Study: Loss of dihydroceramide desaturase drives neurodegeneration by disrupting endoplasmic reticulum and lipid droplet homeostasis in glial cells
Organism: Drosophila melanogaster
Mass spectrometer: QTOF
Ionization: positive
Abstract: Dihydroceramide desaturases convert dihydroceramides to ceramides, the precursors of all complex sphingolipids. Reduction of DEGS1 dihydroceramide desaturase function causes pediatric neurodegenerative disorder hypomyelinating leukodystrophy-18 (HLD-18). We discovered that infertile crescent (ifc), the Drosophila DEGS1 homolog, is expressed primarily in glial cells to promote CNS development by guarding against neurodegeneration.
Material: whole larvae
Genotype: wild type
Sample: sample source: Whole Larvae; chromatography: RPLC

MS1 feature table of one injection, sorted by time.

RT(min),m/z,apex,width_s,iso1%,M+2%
1.42,455.012,3.2e3,5,-,-
1.42,214.990,2.1e3,5,-,-
1.42,306.080,2.1e3,5,-,-
1.42,162.050,2.0e3,4,-,-
1.42,457.009,1.9e3,4,-,-
1.42,232.921,1.9e3,4,-,-
1.42,521.107,1.7e3,3,-,-
1.43,90.054,8.2e3,10,-,-
1.43,176.007,7.0e3,4,-,-
1.43,193.006,7.0e3,5,-,-
1.43,257.992,3.9e3,5,-,-
1.43,322.055,3.3e3,6,-,-
1.43,223.032,2.6e3,12,-,-
1.43,194.965,2.0e3,5,-,-
1.43,318.191,1.9e3,10,-,-
1.43,584.135,1.5e3,4,-,-
1.44,102.054,8.6e3,9,-,-
1.44,252.971,3.3e3,6,-,-
1.44,185.032,3.1e3,6,-,-
1.44,230.963,2.8e3,4,-,-
1.44,205.067,2.7e3,5,-,-
1.44,266.074,2.1e3,5,-,-
1.44,87.052,2.1e3,3,-,-
1.44,92.057,1.9e3,13,-,-
1.44,219.026,1.5e3,5,-,-
1.45,95.048,1.0e4,7,10,-
1.45,147.043,9.5e3,7,-,-
1.45,148.060,5.8e3,10,-,-
1.45,159.027,5.2e3,6,-,-
1.45,216.014,3.9e3,9,-,-
1.45,208.981,3.7e3,4,-,-
1.45,269.089,3.0e3,5,-,-
1.45,212.998,2.3e3,4,-,-
1.45,282.048,2.0e3,7,-,-
1.45,246.938,1.9e3,4,-,-
1.45,278.064,1.6e3,4,-,-
1.45,273.049,1.6e3,5,-,-
1.45,109.064,1.6e3,11,-,-
1.45,224.955,1.5e3,3,-,-
1.46,176.065,6.2e3,3,-,-
